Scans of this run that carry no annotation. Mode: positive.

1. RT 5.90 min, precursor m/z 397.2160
93.0701[0.069]
95.0863[0.086]
109.0620[0.072]
125.0949[0.075]
155.0718[0.068]
209.1174[0.068]
229.0755[0.068]
245.0709[0.071]
247.0826[0.135]
261.1035[0.078]
263.0767[0.078]
335.1449[0.078]
335.1874[0.095]
351.1808[0.123]
353.1983[0.268]
354.2021[0.087]
369.1917[0.181]
371.2051[0.171]
387.2022[0.073]
395.1552[0.123]
395.2431[0.190]
397.2168[1.000]

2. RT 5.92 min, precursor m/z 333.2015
105.0328[0.369]
109.1007[0.043]
121.0988[0.034]
123.1159[0.038]
149.0586[1.000]
150.0607[0.145]
178.9987[0.080]
197.0136[0.051]
211.0635[0.047]
215.0200[0.108]
217.0744[0.055]
227.0645[0.033]
229.0719[0.099]
245.0675[0.066]
247.0829[0.133]
261.0965[0.035]
263.0797[0.036]
273.0986[0.052]
285.0609[0.044]
331.1524[0.034]
331.1842[0.182]
333.2018[0.357]

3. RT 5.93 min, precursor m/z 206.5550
77.0389[0.159]
84.9602[0.039]
95.0488[0.178]
105.0332[0.980]
106.0375[0.091]
116.9972[0.077]
160.9900[0.356]
165.9919[0.034]
179.0000[0.686]
180.0063[0.041]
197.0097[1.000]
198.0118[0.038]
202.0139[0.034]

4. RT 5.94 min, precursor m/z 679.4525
149.0585[0.034]
249.1073[0.017]
249.1420[0.026]
334.0917[0.048]
337.1014[0.520]
338.1046[0.100]
363.1164[0.047]
363.1744[0.042]
363.2108[0.050]
363.2440[0.020]
365.1326[0.222]
365.1909[0.111]
365.2262[0.252]
366.1374[0.051]
366.1965[0.023]
366.2278[0.065]
367.2052[0.170]
368.2107[0.032]
385.1852[0.028]
619.2220[0.030]
677.4362[0.107]
679.4538[1.000]

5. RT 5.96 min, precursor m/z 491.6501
105.0324[0.431]
106.0356[0.038]
149.0579[0.677]
150.0612[0.069]
178.9995[0.052]
197.0097[0.077]
215.0199[0.097]
267.0507[0.076]
285.0611[0.087]
334.0927[1.000]
335.0955[0.135]
345.0602[0.039]
371.0760[0.151]
372.0790[0.032]
389.0863[0.096]
475.1010[0.352]
476.1045[0.099]

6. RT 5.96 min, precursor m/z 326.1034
77.0382[0.034]
95.0479[0.034]
105.0325[0.805]
106.0360[0.078]
149.0581[1.000]
150.0619[0.088]
181.0323[0.053]
199.0425[0.140]
207.0486[0.042]
225.0565[0.068]
303.0678[0.049]

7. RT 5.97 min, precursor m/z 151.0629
77.0384[0.282]
95.0482[0.341]
96.0517[0.038]
105.0343[1.000]
106.0369[0.157]
149.0580[0.174]

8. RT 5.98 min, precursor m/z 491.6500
105.0324[0.453]
106.0357[0.039]
149.0578[0.700]
150.0612[0.073]
160.9890[0.031]
178.9993[0.054]
197.0095[0.080]
215.0199[0.099]
267.0505[0.081]
285.0609[0.091]
334.0924[1.000]
335.0950[0.132]
345.0605[0.039]
371.0756[0.160]
372.0791[0.034]
389.0860[0.095]
475.1010[0.365]
476.1043[0.105]

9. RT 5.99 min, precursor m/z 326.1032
77.0380[0.036]
95.0483[0.033]
105.0324[0.907]
106.0359[0.056]
149.0578[1.000]
150.0609[0.086]
181.0320[0.051]
199.0422[0.166]
200.0433[0.038]
207.0475[0.037]
225.0581[0.067]
303.0670[0.049]

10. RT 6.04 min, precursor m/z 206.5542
77.0388[0.138]
95.0489[0.154]
105.0330[1.000]
106.0367[0.069]
116.9990[0.077]
160.9884[0.260]
165.9914[0.032]
178.9991[0.528]
180.0022[0.047]
197.0095[0.955]
198.0120[0.035]

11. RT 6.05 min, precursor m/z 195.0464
77.0381[0.216]
95.0298[0.049]
95.0477[0.163]
105.0331[1.000]
106.0367[0.048]
107.0454[0.064]
116.9987[0.107]
135.0416[0.091]
160.9875[0.191]
178.9979[0.405]

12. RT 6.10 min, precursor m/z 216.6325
77.0382[0.096]
95.0491[0.086]
95.0872[0.046]
105.0337[0.526]
106.0375[0.052]
116.9989[0.052]
130.9993[0.045]
147.0851[0.061]
153.0187[0.058]
155.0354[0.040]
160.9896[0.221]
171.0298[0.080]
175.0239[0.053]
179.0000[0.547]
185.0437[0.060]
189.0412[0.088]
197.0104[0.774]
198.0130[0.059]
199.0600[0.039]
201.0398[0.041]
203.0575[0.063]
215.0191[1.000]

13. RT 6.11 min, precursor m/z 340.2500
97.0652[0.060]
105.0322[0.278]
107.0829[0.075]
125.0934[0.051]
137.0948[0.055]
149.0588[0.138]
153.0879[0.060]
163.0747[0.156]
189.0405[0.060]
197.0109[0.055]
215.0215[0.060]
219.0970[0.050]
227.0555[0.102]
245.0665[0.250]
259.0772[0.052]
263.0766[0.183]
283.1146[0.051]
333.1495[0.057]
337.1022[0.082]
338.1048[1.000]
338.2368[0.054]
340.2488[0.105]

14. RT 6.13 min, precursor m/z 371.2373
83.0850[0.267]
97.0992[0.630]
105.0305[0.144]
107.0836[0.227]
109.0995[0.145]
125.0942[0.768]
127.1105[0.218]
149.0573[0.283]
171.0980[0.173]
178.9988[0.149]
189.1084[0.356]
197.0097[0.190]
215.0197[0.238]
227.0557[0.228]
245.0667[1.000]
247.0827[0.266]
263.0762[0.609]
267.0503[0.129]
285.0622[0.143]
301.0935[0.186]
369.2563[0.391]
371.2387[0.410]

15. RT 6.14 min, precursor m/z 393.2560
105.0322[0.037]
123.0784[0.026]
125.0968[0.027]
149.0573[0.053]
189.1097[0.023]
225.0742[0.027]
227.0575[0.046]
229.0712[0.053]
243.0863[0.041]
245.0651[0.074]
247.0829[0.070]
261.1010[0.053]
263.0763[0.047]
301.0898[0.025]
335.1886[0.032]
353.1916[0.036]
355.2121[0.021]
369.1906[0.035]
371.2041[0.022]
373.2237[0.035]
391.2373[0.120]
393.2548[1.000]

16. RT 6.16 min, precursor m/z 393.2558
97.0992[0.027]
107.0836[0.031]
109.0996[0.034]
135.1144[0.031]
149.0594[0.027]
227.0534[0.037]
228.1225[0.030]
229.0714[0.039]
243.0867[0.031]
245.0654[0.082]
247.0806[0.085]
261.0987[0.060]
263.0750[0.081]
277.0974[0.030]
337.2012[0.042]
353.1815[0.030]
355.2098[0.145]
356.2130[0.037]
373.2212[0.253]
374.2274[0.028]
391.2381[0.170]
393.2554[1.000]

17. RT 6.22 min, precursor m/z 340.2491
95.0826[0.101]
105.0321[0.459]
107.0832[0.107]
109.0999[0.161]
121.0262[0.089]
121.1011[0.083]
147.1136[0.117]
163.0728[0.229]
197.0094[0.136]
231.0888[0.079]
245.0656[0.173]
247.0839[0.134]
261.0975[0.092]
285.0660[0.090]
313.1624[0.179]
331.1739[0.088]
337.0984[0.077]
337.2053[0.116]
337.2310[0.133]
338.1032[1.000]
338.2321[0.384]
340.2486[0.607]

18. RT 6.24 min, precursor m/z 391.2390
105.0327[0.017]
107.0839[0.017]
109.0981[0.019]
149.0565[0.060]
215.0543[0.034]
227.0531[0.022]
229.0693[0.019]
233.0661[0.065]
245.0676[0.047]
247.0806[0.059]
263.0764[0.069]
301.0890[0.021]
325.1618[0.015]
329.1989[0.015]
343.1788[0.025]
349.1662[0.029]
351.1817[0.024]
367.1724[0.018]
369.1919[0.032]
371.2036[0.019]
389.2263[0.067]
391.2404[1.000]

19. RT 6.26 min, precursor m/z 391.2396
105.0303[0.023]
125.0945[0.024]
149.0576[0.103]
197.0438[0.023]
215.0568[0.034]
217.0719[0.018]
227.0558[0.025]
229.0745[0.040]
233.0676[0.100]
243.0877[0.020]
245.0674[0.072]
247.0803[0.072]
251.1190[0.023]
263.0735[0.041]
265.1397[0.020]
271.1299[0.022]
329.1945[0.021]
367.1752[0.031]
371.2050[0.027]
389.1923[0.035]
389.2260[0.068]
391.2397[1.000]

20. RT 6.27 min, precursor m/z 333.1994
95.0868[0.084]
105.0318[0.332]
109.0999[0.068]
149.0571[1.000]
150.0613[0.138]
160.9865[0.056]
197.0078[0.084]
197.0458[0.077]
203.0564[0.084]
205.0714[0.057]
211.0607[0.085]
215.0202[0.103]
215.0557[0.178]
229.0734[0.216]
231.0856[0.071]
233.0676[0.285]
247.0822[0.319]
248.0860[0.068]
261.0962[0.065]
285.0623[0.115]
313.1616[0.075]
331.1740[0.178]

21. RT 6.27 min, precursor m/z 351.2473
95.0831[0.389]
105.0677[0.375]
109.1000[0.341]
133.1005[0.316]
151.1084[0.270]
179.1396[0.299]
203.0560[0.290]
211.0598[0.246]
213.0381[0.253]
215.0542[0.654]
217.0723[0.299]
229.0696[0.716]
231.0538[0.251]
231.0883[0.322]
233.0645[1.000]
247.0810[0.873]
293.1722[0.297]
311.1812[0.730]
329.1985[0.269]
333.2023[0.230]
349.1960[0.429]
349.2271[0.420]

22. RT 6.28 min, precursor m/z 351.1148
79.0547[0.043]
81.0312[0.053]
81.0696[0.067]
93.0677[0.038]
95.0852[0.088]
107.0836[0.053]
119.0855[0.059]
147.1154[0.045]
151.1088[0.080]
197.0478[0.053]
215.0537[0.068]
229.0708[0.131]
233.0638[0.180]
245.0640[0.048]
247.0806[0.185]
259.0808[0.040]
277.2102[0.051]
311.1824[0.096]
329.1948[0.093]
349.1921[0.068]
349.2253[0.054]
351.1152[1.000]

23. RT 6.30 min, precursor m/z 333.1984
105.0318[0.425]
123.1136[0.054]
137.0932[0.045]
149.0572[1.000]
150.0594[0.161]
163.0721[0.058]
178.9974[0.088]
197.0073[0.080]
211.0607[0.064]
216.0220[0.043]
229.0719[0.152]
231.0887[0.076]
233.0686[0.078]
245.0652[0.078]
247.0822[0.254]
261.1004[0.043]
285.0922[0.045]
301.0911[0.045]
313.1646[0.049]
329.2018[0.063]
331.1780[0.078]
333.1983[0.352]

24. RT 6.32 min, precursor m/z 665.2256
337.0988[0.646]
338.1031[0.139]
351.1149[1.000]
352.1178[0.212]
663.4128[0.048]

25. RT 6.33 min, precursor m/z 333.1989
81.0678[0.069]
93.0690[0.065]
95.0851[0.067]
105.0309[0.288]
105.0671[0.054]
106.0369[0.075]
107.0840[0.074]
119.0466[0.071]
149.0573[1.000]
150.0599[0.098]
175.0287[0.045]
183.0820[0.048]
197.0086[0.066]
215.0208[0.076]
227.0548[0.045]
229.0743[0.052]
233.0654[0.046]
245.0645[0.078]
247.0808[0.046]
263.0790[0.068]
331.1818[0.295]
333.1991[0.401]

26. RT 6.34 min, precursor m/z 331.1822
91.0543[0.058]
105.0317[0.355]
119.0474[0.585]
120.0499[0.041]
149.0573[1.000]
150.0616[0.046]
163.0723[0.672]
164.0760[0.070]
215.0188[0.035]
217.0715[0.034]
311.1863[0.069]
329.1960[0.085]
331.1815[0.475]

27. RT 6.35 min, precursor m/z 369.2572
81.0334[0.185]
81.0694[0.174]
93.0694[0.192]
95.0474[0.192]
95.0848[0.122]
105.0688[0.143]
107.0827[0.239]
109.0997[0.132]
125.0946[0.108]
133.0988[0.248]
135.1146[0.218]
147.1147[0.255]
151.1095[1.000]
161.1303[0.160]
165.1242[0.269]
179.1393[0.123]
193.1204[0.179]
209.0671[0.172]
249.2187[0.195]
277.2115[0.460]
367.2394[0.112]
369.2527[0.178]

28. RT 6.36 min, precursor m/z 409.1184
93.0694[0.064]
95.0838[0.064]
107.0811[0.063]
108.0439[0.097]
109.0987[0.077]
145.1018[0.059]
147.1150[0.067]
149.0582[0.062]
191.1021[0.076]
209.0639[0.075]
245.0668[0.092]
247.0846[0.065]
277.2108[0.063]
351.1188[0.061]
351.1747[0.062]
365.1573[0.075]
383.1644[0.093]
387.1490[0.088]
405.1565[0.260]
407.1412[0.123]
407.2349[0.250]
409.1208[1.000]

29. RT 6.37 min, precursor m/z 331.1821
91.0539[0.075]
95.0830[0.031]
105.0322[0.315]
106.0363[0.034]
109.0602[0.031]
109.1002[0.041]
119.0468[0.570]
120.0499[0.059]
149.0573[1.000]
150.0604[0.079]
163.0726[0.754]
164.0756[0.086]
229.0706[0.039]
247.0833[0.036]
311.1847[0.062]
329.1929[0.047]
331.1806[0.320]

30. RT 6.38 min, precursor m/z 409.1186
105.0315[0.098]
109.0978[0.072]
125.0967[0.102]
133.0986[0.080]
191.0566[0.070]
209.0736[0.075]
259.0801[0.090]
263.0767[0.096]
278.0735[0.109]
327.1666[0.068]
347.2066[0.069]
351.1858[0.086]
365.1583[0.239]
383.1701[0.065]
387.1481[0.179]
401.1734[0.066]
405.1575[0.405]
406.1524[0.072]
406.2554[0.065]
407.1419[0.066]
407.2325[0.365]
409.1197[1.000]

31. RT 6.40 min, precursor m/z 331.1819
81.0684[0.062]
93.0698[0.044]
105.0323[0.185]
109.0989[0.035]
119.0463[0.048]
133.1008[0.037]
149.0564[0.599]
150.0607[0.037]
163.0728[0.074]
165.0874[0.073]
191.0554[0.063]
193.1174[0.074]
209.0624[0.061]
215.0180[0.048]
217.0710[0.049]
217.1078[0.035]
221.0697[0.036]
247.0799[0.063]
263.0791[0.033]
311.1843[0.146]
329.1927[0.128]
331.1819[1.000]

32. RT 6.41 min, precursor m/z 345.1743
95.0852[0.037]
105.0315[0.149]
121.1004[0.031]
133.1007[0.034]
145.0968[0.029]
149.0566[0.026]
149.0970[0.020]
163.0715[0.163]
173.0445[0.020]
209.0662[0.046]
215.0406[0.093]
217.0705[0.041]
227.0550[0.023]
228.9717[0.028]
233.0514[0.171]
235.0864[0.021]
247.0823[0.023]
263.0791[0.023]
289.1131[0.513]
290.1154[0.030]
345.1741[1.000]

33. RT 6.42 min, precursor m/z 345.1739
95.0481[0.026]
98.9720[0.026]
105.0321[0.226]
116.9846[0.033]
134.9923[0.029]
135.1155[0.039]
137.0960[0.027]
147.1152[0.025]
158.9806[0.048]
163.0728[0.184]
164.0760[0.053]
171.0268[0.025]
189.0430[0.026]
197.0104[0.025]
215.0395[0.084]
217.0691[0.027]
227.0539[0.028]
233.0513[0.101]
289.0757[0.027]
289.1125[0.416]
290.1191[0.031]
345.1728[1.000]

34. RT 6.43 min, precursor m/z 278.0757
95.0480[0.100]
95.0838[0.091]
100.9899[0.103]
105.0321[1.000]
106.0347[0.121]
113.0566[0.114]
118.9994[0.111]
137.0096[0.055]
145.0155[0.177]
149.0565[0.371]
160.9895[0.123]
163.0248[0.301]
167.0836[0.062]
178.9987[0.385]
181.0343[0.314]
195.0751[0.066]
197.0077[0.588]
215.0185[0.809]
231.0497[0.057]
234.9469[0.071]
259.0430[0.077]
267.0501[0.083]

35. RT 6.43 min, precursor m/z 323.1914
109.0029[0.111]
136.9973[1.000]
137.9997[0.034]
155.0081[0.152]
195.0784[0.048]
211.0684[0.040]
223.0708[0.033]

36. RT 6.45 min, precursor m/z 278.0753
81.0693[0.135]
95.0483[0.164]
105.0326[1.000]
106.0345[0.157]
107.0838[0.119]
137.0089[0.106]
145.0148[0.107]
149.0583[0.233]
160.9881[0.247]
163.0239[0.245]
167.0819[0.294]
178.0745[0.191]
178.9980[0.337]
179.0810[0.100]
181.0336[0.169]
195.0757[0.168]
197.0089[0.591]
215.0187[0.717]
234.9463[0.159]
245.0649[0.113]
267.0481[0.125]
273.1357[0.129]

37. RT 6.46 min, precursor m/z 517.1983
105.0302[0.132]
125.0940[0.032]
149.0565[1.000]
150.0611[0.097]
151.0619[0.031]
163.0680[0.031]
193.0813[0.042]
207.0958[0.032]
227.1217[0.036]
291.1902[0.033]
311.2096[0.033]
317.1672[0.031]
351.1697[0.033]
375.2081[0.030]
405.1562[0.036]
459.2458[0.051]
514.2798[0.057]
515.2865[0.259]
515.3494[0.172]

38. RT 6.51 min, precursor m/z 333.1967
81.0700[0.062]
105.0321[0.490]
106.0346[0.063]
121.0971[0.043]
145.0946[0.048]
149.0570[1.000]
150.0652[0.059]
160.9897[0.110]
178.9987[0.053]
197.0076[0.172]
215.0199[0.199]
216.0240[0.043]
255.0516[0.043]
263.0893[0.059]
313.0949[0.052]
317.1601[0.048]
331.1462[0.062]
331.1842[0.084]
333.1950[0.196]

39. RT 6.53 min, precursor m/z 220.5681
77.0382[0.112]
95.0482[0.100]
105.0321[0.730]
106.0355[0.048]
116.9991[0.063]
150.9812[0.054]
160.9874[0.207]
178.9973[0.490]
197.0081[0.591]
198.0107[0.055]
215.0180[1.000]
216.0209[0.049]
217.0719[0.034]

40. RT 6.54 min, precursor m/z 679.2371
335.1834[0.041]
335.2104[0.048]
337.0974[1.000]
337.2293[0.048]
338.1013[0.208]
353.1920[0.040]
365.1281[0.771]
366.1313[0.182]

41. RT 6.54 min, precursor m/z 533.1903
105.0314[0.958]
106.0351[0.074]
163.0719[0.814]
164.0755[0.131]
178.9988[0.039]
197.0073[0.078]
215.0173[0.129]
359.0716[0.057]
362.1205[0.823]
363.1237[0.103]
399.1034[0.099]
400.1067[0.049]
503.1272[1.000]
504.1304[0.368]
505.1336[0.076]
521.1362[0.124]
522.1378[0.043]
531.3469[0.230]

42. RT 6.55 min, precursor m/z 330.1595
67.0531[0.060]
81.0706[0.061]
95.0469[0.047]
95.0834[0.072]
105.0314[1.000]
106.0350[0.112]
135.0775[0.044]
149.0567[0.571]
160.9886[0.133]
163.0709[0.129]
178.9980[0.264]
197.0077[0.468]
213.0724[0.045]
215.0176[0.626]
216.0172[0.066]
217.0674[0.127]
233.0310[0.058]
243.0862[0.053]
273.0982[0.042]
273.1286[0.044]
283.1166[0.094]
313.0932[0.048]

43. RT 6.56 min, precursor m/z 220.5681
77.0367[0.098]
95.0469[0.129]
105.0318[0.759]
106.0340[0.061]
116.9974[0.044]
150.9789[0.031]
160.9882[0.169]
171.0293[0.038]
178.9979[0.430]
197.0078[0.699]
198.0114[0.055]
199.0388[0.042]
199.0597[0.038]
215.0184[1.000]
216.0206[0.045]
217.0692[0.055]

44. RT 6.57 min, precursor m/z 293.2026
93.0692[0.045]
95.0472[0.059]
95.0868[0.058]
105.0342[0.054]
105.0420[0.067]
107.0847[0.044]
117.0672[0.041]
125.0513[0.045]
129.0191[0.040]
151.1078[0.056]
160.9860[0.164]
161.0949[0.042]
173.0428[0.041]
178.9977[0.349]
197.0082[0.562]
215.0181[1.000]
216.0174[0.048]
227.0526[0.047]
231.0512[0.066]
233.0306[0.072]
245.0636[0.054]
293.2008[0.081]

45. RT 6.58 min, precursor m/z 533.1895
105.0311[0.931]
106.0349[0.081]
163.0717[0.732]
164.0750[0.084]
178.9977[0.047]
197.0077[0.082]
215.0169[0.130]
359.0755[0.047]
362.1198[0.845]
363.1227[0.099]
399.1030[0.111]
503.1264[1.000]
504.1291[0.293]
505.1321[0.054]
521.1379[0.123]
522.1393[0.036]
531.3482[0.180]

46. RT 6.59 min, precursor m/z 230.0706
77.0382[0.064]
95.0470[0.100]
105.0318[0.734]
106.0342[0.037]
116.9985[0.050]
160.9873[0.198]
178.9978[0.397]
197.0076[0.705]
198.0116[0.034]
215.0178[1.000]
216.0219[0.042]

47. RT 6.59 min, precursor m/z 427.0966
105.0311[1.000]
106.0348[0.058]
135.1150[0.059]
160.9872[0.089]
163.0718[0.452]
163.1082[0.072]
178.9985[0.310]
197.0083[0.406]
198.0119[0.053]
201.1407[0.053]
215.0181[0.757]
216.0200[0.062]
255.0494[0.063]
283.0418[0.052]
323.0733[0.061]
365.1275[0.067]
399.1071[0.135]
401.1628[0.087]
417.1096[0.064]
419.1687[0.228]
425.2060[0.075]
427.0965[0.543]

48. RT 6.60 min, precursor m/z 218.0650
56.9664[0.037]
77.0374[0.047]
95.0477[0.075]
105.0314[0.656]
150.9831[0.096]
160.9883[0.184]
168.9926[0.078]
171.0286[0.062]
173.0976[0.038]
178.9972[0.343]
197.0072[0.664]
199.0521[0.043]
215.0178[1.000]
216.0221[0.070]

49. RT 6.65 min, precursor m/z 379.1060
105.0309[0.630]
106.0343[0.058]
163.0717[1.000]
164.0746[0.100]
245.0658[0.050]
247.0728[0.036]
263.0763[0.053]
337.1978[0.129]
355.2008[0.045]
377.2175[0.056]
379.1053[0.040]

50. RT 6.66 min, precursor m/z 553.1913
105.0306[0.110]
149.0560[1.000]
150.0597[0.101]
193.0812[0.081]
333.0862[0.034]
553.1916[0.433]

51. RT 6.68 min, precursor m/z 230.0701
77.0375[0.062]
95.0470[0.107]
105.0312[0.787]
116.9977[0.041]
160.9866[0.188]
178.9970[0.380]
197.0068[0.696]
215.0171[1.000]
216.0197[0.052]

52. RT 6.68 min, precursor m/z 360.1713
105.0309[1.000]
106.0343[0.068]
160.9868[0.043]
163.0711[0.821]
164.0738[0.069]
178.9969[0.090]
197.0071[0.153]
215.0169[0.215]

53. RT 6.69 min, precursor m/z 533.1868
105.0307[0.916]
106.0342[0.078]
163.0708[1.000]
164.0740[0.114]
178.9969[0.058]
197.0065[0.085]
215.0167[0.123]
240.0844[0.040]
295.0763[0.035]
301.1008[0.301]
313.0870[0.033]
359.0710[0.039]
362.1179[0.836]
363.1209[0.113]
381.0907[0.144]
399.1004[0.487]
400.1035[0.116]
503.1240[0.855]
504.1277[0.268]
505.1285[0.051]
521.1335[0.290]
522.1372[0.100]

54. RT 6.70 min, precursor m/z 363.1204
95.0471[0.037]
105.0308[1.000]
106.0343[0.117]
160.9868[0.062]
163.0707[0.405]
164.0742[0.098]
178.9965[0.124]
197.0068[0.229]
215.0165[0.311]
243.0918[0.080]

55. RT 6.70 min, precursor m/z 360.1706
105.0307[1.000]
106.0342[0.069]
160.9865[0.044]
163.0707[0.821]
164.0740[0.061]
178.9966[0.100]
197.0068[0.157]
215.0163[0.221]

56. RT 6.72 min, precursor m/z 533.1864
105.0306[0.905]
106.0338[0.073]
149.0559[0.041]
163.0706[1.000]
164.0740[0.118]
178.9961[0.057]
197.0064[0.086]
215.0163[0.125]
295.0768[0.038]
301.1012[0.297]
341.0604[0.036]
359.0707[0.036]
362.1175[0.827]
363.1209[0.110]
381.0902[0.145]
399.1001[0.458]
400.1027[0.106]
503.1236[0.915]
504.1272[0.283]
505.1297[0.053]
521.1335[0.291]
522.1368[0.089]

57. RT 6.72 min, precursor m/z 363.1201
95.0465[0.041]
105.0306[1.000]
106.0339[0.131]
160.9865[0.061]
163.0707[0.408]
164.0740[0.104]
178.9963[0.136]
197.0066[0.212]
215.0162[0.301]
243.0915[0.091]

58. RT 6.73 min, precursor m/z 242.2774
56.9641[0.038]
85.1008[0.055]
95.0477[0.109]
98.9807[0.034]
105.0304[0.649]
106.0315[0.059]
150.9795[0.111]
160.9864[0.204]
161.9918[0.037]
168.9886[0.033]
178.9967[0.395]
179.9994[0.048]
197.0057[0.536]
198.0111[0.092]
199.0123[0.049]
215.0169[1.000]
216.0210[0.147]
217.0154[0.041]
242.2747[0.240]

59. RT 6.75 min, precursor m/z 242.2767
77.0370[0.111]
85.0992[0.043]
95.0466[0.100]
105.0311[0.951]
106.0284[0.080]
106.0480[0.060]
116.9992[0.061]
150.9790[0.107]
160.9856[0.167]
168.9901[0.080]
178.9966[0.573]
179.9976[0.055]
197.0063[0.693]
198.0086[0.080]
201.0004[0.041]
215.0163[1.000]
216.0210[0.078]
219.0080[0.046]
233.0302[0.078]
239.0305[0.065]
242.2766[0.516]

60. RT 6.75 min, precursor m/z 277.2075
79.0518[0.112]
81.0325[0.104]
81.0666[0.069]
91.0514[0.082]
93.0668[0.087]
95.0458[0.056]
95.0851[0.085]
105.0325[0.050]
105.0657[0.069]
107.0820[0.053]
119.0821[0.065]
133.0966[0.091]
151.1101[0.061]
160.9860[0.216]
178.9968[0.450]
197.0061[0.745]
199.0410[0.049]
215.0159[1.000]
216.0191[0.079]
233.0280[0.054]
273.1297[0.111]
277.2078[0.058]

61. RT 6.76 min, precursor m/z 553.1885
105.0304[0.032]
106.0469[0.059]
133.0821[0.009]
149.0557[0.013]
163.0700[0.053]
227.1228[0.009]
233.0707[0.009]
333.0855[0.164]
334.0890[0.028]
362.1178[0.013]
370.2876[0.009]
388.2948[0.018]
399.0993[0.015]
431.1537[0.139]
432.1582[0.032]
503.1236[0.018]
550.3073[0.018]
550.8141[0.008]
551.2191[0.010]
551.3104[0.041]
551.6388[0.018]
553.1886[1.000]

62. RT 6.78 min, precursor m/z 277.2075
67.0515[0.083]
79.0530[0.087]
81.0304[0.076]
91.0525[0.095]
93.0660[0.089]
95.0469[0.095]
95.0833[0.101]
105.0671[0.087]
107.0835[0.088]
109.0624[0.084]
109.0963[0.076]
133.0974[0.078]
135.1142[0.115]
147.1122[0.078]
151.1075[0.102]
160.9863[0.151]
161.1274[0.072]
165.1224[0.154]
178.9961[0.367]
197.0058[0.800]
215.0159[1.000]
273.1304[0.136]

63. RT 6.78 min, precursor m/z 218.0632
56.9676[0.049]
77.0369[0.142]
95.0470[0.157]
98.9836[0.045]
105.0310[0.731]
106.0333[0.053]
116.9952[0.039]
150.9778[0.070]
160.9853[0.204]
168.9887[0.048]
175.0208[0.044]
178.9953[0.471]
189.0367[0.038]
197.0060[0.632]
215.0158[1.000]

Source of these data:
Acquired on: impact
Study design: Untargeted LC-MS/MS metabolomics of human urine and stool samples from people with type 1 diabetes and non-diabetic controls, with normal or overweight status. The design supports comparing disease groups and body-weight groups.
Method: C18 RP-UHPLC, positive mode, Bruker Maxis Impact
Run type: blank
Project: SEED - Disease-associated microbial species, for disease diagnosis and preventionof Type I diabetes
